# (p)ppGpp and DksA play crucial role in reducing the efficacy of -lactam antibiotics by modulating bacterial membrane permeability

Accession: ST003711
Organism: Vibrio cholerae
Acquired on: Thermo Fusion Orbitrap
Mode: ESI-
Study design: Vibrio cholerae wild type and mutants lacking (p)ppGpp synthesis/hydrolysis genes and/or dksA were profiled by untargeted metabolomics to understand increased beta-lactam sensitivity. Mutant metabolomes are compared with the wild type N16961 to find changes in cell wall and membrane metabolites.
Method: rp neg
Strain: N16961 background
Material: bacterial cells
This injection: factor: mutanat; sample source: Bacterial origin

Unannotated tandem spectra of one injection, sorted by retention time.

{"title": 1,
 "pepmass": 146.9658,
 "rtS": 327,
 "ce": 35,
 "mz_values": [61.9881],
 "intensity_values": [999]}

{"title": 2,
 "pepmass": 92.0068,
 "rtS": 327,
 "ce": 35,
 "mz_values": [52.3296,88.1479,52.9462,69.1008,81.6205,52.9352],
 "intensity_values": [999,911,904,894,835,798]}

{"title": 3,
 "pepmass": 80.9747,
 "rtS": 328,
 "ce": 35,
 "mz_values": [74.0312,74.1893],
 "intensity_values": [999,916]}

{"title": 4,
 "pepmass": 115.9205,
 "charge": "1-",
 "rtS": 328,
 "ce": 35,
 "mz_values": [99.9252,115.9201,85.1733,97.8286,53.5743,86.7058,56.6392,83.2049],
 "intensity_values": [999,552,494,479,460,450,425,371]}

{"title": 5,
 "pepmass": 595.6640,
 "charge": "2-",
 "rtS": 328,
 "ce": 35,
 "mz_values": [595.6638,78.9587,402.9946,158.9249,384.9835,603.2653,272.9569,323.0285,973.2695,58.0200,65.5057,94.6848,66.3874,176.0554,161.0353,79.2659,470.6677,133.2063,104.0152,81.6387,207.8122,488.6261,99.6398,65.9163,55.5571,51.7540],
 "intensity_values": [999,383,262,159,133,120,117,100,89,77,76,76,75,74,73,73,70,70,70,69,69,69,67,66,65,63]}

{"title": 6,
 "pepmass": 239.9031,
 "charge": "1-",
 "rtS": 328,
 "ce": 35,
 "mz_values": [205.3600,193.8045,69.6009,143.8875,172.9165,65.4290],
 "intensity_values": [999,958,891,842,832,796]}

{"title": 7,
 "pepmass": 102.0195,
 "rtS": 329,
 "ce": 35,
 "mz_values": [59.7625,92.9349,64.6654,79.8691,58.2489,53.0925,51.7097,52.4020,84.7951,97.9276,97.3434,56.6264,51.4671],
 "intensity_values": [999,982,943,932,928,904,886,876,874,872,821,819,817]}

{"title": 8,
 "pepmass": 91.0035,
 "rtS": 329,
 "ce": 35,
 "mz_values": [82.7945,57.3064],
 "intensity_values": [999,944]}

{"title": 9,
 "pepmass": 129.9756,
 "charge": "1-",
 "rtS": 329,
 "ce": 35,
 "mz_values": [61.9881],
 "intensity_values": [999]}

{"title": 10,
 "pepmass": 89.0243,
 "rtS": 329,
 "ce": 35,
 "mz_values": [89.0241,68.0928,75.0433,52.9040,83.9545],
 "intensity_values": [999,160,151,141,135]}

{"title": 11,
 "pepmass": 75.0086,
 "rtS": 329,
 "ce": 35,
 "mz_values": [75.0085,71.6089],
 "intensity_values": [999,231]}

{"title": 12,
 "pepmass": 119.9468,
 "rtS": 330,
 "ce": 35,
 "mz_values": [61.9880,112.9524,114.6822,91.2935,110.6841,68.3944,84.8269,118.2634,75.4347],
 "intensity_values": [999,79,72,70,67,66,65,65,65]}

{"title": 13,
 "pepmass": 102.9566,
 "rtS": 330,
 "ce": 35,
 "mz_values": [67.6029,60.1235,80.5012,84.0652,59.3302,63.3624,65.0445,97.9842,77.5372,53.5442,67.5171],
 "intensity_values": [999,940,912,905,899,896,896,891,841,834,815]}

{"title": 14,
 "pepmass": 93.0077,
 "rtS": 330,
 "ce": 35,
 "mz_values": [61.2902,78.2008,73.3275,85.2052,65.7126,81.8740],
 "intensity_values": [999,969,850,847,835,826]}

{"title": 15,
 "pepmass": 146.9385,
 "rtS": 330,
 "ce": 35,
 "mz_values": [61.9881],
 "intensity_values": [999]}

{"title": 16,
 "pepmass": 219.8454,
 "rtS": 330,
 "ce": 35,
 "mz_values": [111.0685,121.8611,69.9904,184.8753,129.8671],
 "intensity_values": [999,860,854,852,836]}

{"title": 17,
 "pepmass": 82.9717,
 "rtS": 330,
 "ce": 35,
 "mz_values": [80.6797,64.4983,69.6492,67.5559,60.5914],
 "intensity_values": [999,990,875,833,823]}

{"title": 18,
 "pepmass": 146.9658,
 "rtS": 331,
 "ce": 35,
 "mz_values": [61.9881],
 "intensity_values": [999]}

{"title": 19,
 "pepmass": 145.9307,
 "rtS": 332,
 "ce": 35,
 "mz_values": [61.9879,111.0860,52.0552,100.9253,115.0615,131.8840,55.0483],
 "intensity_values": [999,248,239,230,219,216,210]}

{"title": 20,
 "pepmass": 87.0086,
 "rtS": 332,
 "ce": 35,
 "mz_values": [83.5658,56.6224,50.3820,64.5843],
 "intensity_values": [999,870,789,745]}

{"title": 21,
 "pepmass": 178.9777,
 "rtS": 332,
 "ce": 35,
 "mz_values": [90.9978,134.9876,84.1184,106.0686],
 "intensity_values": [999,955,189,163]}

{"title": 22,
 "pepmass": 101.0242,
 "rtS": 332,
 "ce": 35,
 "mz_values": [96.8653,50.9114,59.6179,82.0508,52.6317],
 "intensity_values": [999,973,969,926,915]}

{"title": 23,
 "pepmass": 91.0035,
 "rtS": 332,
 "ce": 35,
 "mz_values": [66.7803,72.7444,61.8610,66.4613,63.4933],
 "intensity_values": [999,953,881,854,819]}

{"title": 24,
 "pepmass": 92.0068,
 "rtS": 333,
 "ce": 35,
 "mz_values": [68.8156,89.1319,88.7158],
 "intensity_values": [999,976,948]}

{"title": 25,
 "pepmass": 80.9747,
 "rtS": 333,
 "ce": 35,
 "mz_values": [59.3972,55.4007],
 "intensity_values": [999,889]}

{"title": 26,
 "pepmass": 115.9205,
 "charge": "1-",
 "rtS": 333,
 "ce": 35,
 "mz_values": [99.9253,115.9202,57.0096,57.0112,63.8856],
 "intensity_values": [999,706,495,483,480]}

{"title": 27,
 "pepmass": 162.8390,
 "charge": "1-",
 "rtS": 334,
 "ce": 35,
 "mz_values": [162.8384,118.9922,61.9879,63.0852,144.9184],
 "intensity_values": [999,574,561,402,335]}

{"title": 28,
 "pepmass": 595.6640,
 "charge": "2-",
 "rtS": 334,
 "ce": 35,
 "mz_values": [595.6630,78.9587,402.9948,158.9249,603.2629,272.9571,384.9842,246.5339,111.0195,586.6592,100.7549,617.2339,305.0178,70.5174,442.1938,1145.4841,308.2694,54.1213,310.8356,97.9732,65.4790,132.2653,85.8587,50.6269],
 "intensity_values": [999,366,264,167,99,81,76,75,73,71,69,68,67,64,64,63,60,59,57,57,55,55,53,52]}

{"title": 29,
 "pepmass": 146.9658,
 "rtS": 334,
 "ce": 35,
 "mz_values": [61.9881],
 "intensity_values": [999]}

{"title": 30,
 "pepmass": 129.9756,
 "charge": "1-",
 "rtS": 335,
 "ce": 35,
 "mz_values": [61.9880],
 "intensity_values": [999]}

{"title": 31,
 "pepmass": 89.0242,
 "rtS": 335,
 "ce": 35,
 "mz_values": [89.0240,73.3265,50.3711,52.1490,52.7751],
 "intensity_values": [999,151,141,130,123]}

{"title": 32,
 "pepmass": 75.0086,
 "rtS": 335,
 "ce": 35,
 "mz_values": [75.0084,67.2823,68.4662,69.7375,60.3408,60.5911],
 "intensity_values": [999,166,155,152,142,137]}

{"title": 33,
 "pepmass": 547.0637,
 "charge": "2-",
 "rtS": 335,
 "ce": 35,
 "mz_values": [78.9587,547.0627,143.0457,128.0347,822.0381,210.0887,254.0775,272.0887,304.0609,790.0687,538.0583,1015.1539,342.8268,1016.1749,895.0497],
 "intensity_values": [999,692,133,125,93,59,58,58,52,44,44,43,41,40,40]}

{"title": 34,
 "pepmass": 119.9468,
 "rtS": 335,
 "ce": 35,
 "mz_values": [61.9881,78.9142,55.3386,75.4290,60.1183,67.9621],
 "intensity_values": [999,87,81,75,70,65]}

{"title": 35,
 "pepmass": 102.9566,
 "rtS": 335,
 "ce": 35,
 "mz_values": [51.7678,84.3160,59.0134,96.4252,84.3087,70.5579,52.0382,52.2147,71.8229],
 "intensity_values": [999,986,944,915,912,873,856,821,819]}

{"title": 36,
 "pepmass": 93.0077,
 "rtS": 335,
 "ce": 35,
 "mz_values": [52.8174,63.7120,57.6496,60.7622,63.8702,81.8955,65.1834],
 "intensity_values": [999,988,903,884,839,837,819]}

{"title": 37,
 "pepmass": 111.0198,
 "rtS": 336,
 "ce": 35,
 "mz_values": [97.4446,74.3891,70.1386,74.8380,53.0414,86.6870,62.9066,53.6244],
 "intensity_values": [999,983,920,889,883,866,846,815]}

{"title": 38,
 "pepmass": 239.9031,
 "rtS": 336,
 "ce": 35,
 "mz_values": [149.9906,150.0050,150.0122,132.9778,232.7401,208.8305,86.9594,57.9806,95.0813,57.9455],
 "intensity_values": [999,920,694,583,560,554,540,516,504,492]}

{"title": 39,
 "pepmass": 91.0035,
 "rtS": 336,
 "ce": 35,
 "mz_values": [75.6772,70.3914,74.4573],
 "intensity_values": [999,943,928]}

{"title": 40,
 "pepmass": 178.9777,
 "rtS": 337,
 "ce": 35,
 "mz_values": [90.9978,134.9876,69.0383,169.0814],
 "intensity_values": [999,947,166,159]}

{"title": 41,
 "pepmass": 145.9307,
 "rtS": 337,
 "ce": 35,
 "mz_values": [61.9879,116.3061,132.4484,126.8347,91.7028,80.2751,126.1815,58.1723,79.0861,75.6698,78.6860],
 "intensity_values": [999,275,270,258,246,240,238,231,231,224,205]}

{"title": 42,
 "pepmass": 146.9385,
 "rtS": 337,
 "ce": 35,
 "mz_values": [61.9881],
 "intensity_values": [999]}

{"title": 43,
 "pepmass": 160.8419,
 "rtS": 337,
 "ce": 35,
 "mz_values": [160.8414,104.9858,149.8275,61.9879,65.9846,91.9794,121.1134,149.1247,131.9059],
 "intensity_values": [999,401,399,387,377,371,367,348,345]}

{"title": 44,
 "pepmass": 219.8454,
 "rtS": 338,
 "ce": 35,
 "mz_values": [150.0092,150.0163,150.0023,180.9495,99.9295,149.9808,88.9880,129.8670],
 "intensity_values": [999,791,684,668,635,569,555,536]}

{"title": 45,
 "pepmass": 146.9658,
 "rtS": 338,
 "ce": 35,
 "mz_values": [61.9880],
 "intensity_values": [999]}

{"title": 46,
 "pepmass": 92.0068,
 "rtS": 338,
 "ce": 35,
 "mz_values": [88.7717,66.7882,75.7572,55.1119,52.4230,50.7412,69.9781,54.2584,88.4963,66.5275,75.7599],
 "intensity_values": [999,953,931,879,863,856,839,835,835,831,814]}

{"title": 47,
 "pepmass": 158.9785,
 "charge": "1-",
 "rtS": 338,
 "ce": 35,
 "mz_values": [102.9885,130.9834,68.9954,50.0435,155.8264,76.0275,55.9789],
 "intensity_values": [999,813,119,97,91,84,79]}

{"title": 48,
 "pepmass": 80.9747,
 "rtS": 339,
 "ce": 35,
 "mz_values": [66.3529,72.9687,63.3819,57.2285,50.8267,60.9757,69.4287],
 "intensity_values": [999,849,846,835,800,792,770]}

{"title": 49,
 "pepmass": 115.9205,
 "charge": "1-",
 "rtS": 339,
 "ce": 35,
 "mz_values": [99.9254,115.9201,89.0434,67.0636],
 "intensity_values": [999,924,416,396]}

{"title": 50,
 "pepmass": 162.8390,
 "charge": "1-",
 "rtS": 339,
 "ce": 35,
 "mz_values": [162.8385,61.9880,94.9245,103.0193,77.9731],
 "intensity_values": [999,594,424,380,372]}

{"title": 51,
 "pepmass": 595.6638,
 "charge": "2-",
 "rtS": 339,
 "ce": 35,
 "mz_values": [595.6635,78.9587,402.9946,158.9249,173.5544,603.2617,442.1947,384.9849,617.2381,305.0180,910.2050,1129.6300,489.6554,454.3578,106.1011,402.9652,93.0352,59.0913,89.6576,326.5489,846.0656,285.4925,588.2960,62.3255,242.4597,67.5746,75.6973],
 "intensity_values": [999,354,303,296,157,143,134,127,103,99,92,90,90,89,88,85,85,85,84,81,81,79,77,74,72,70,70]}
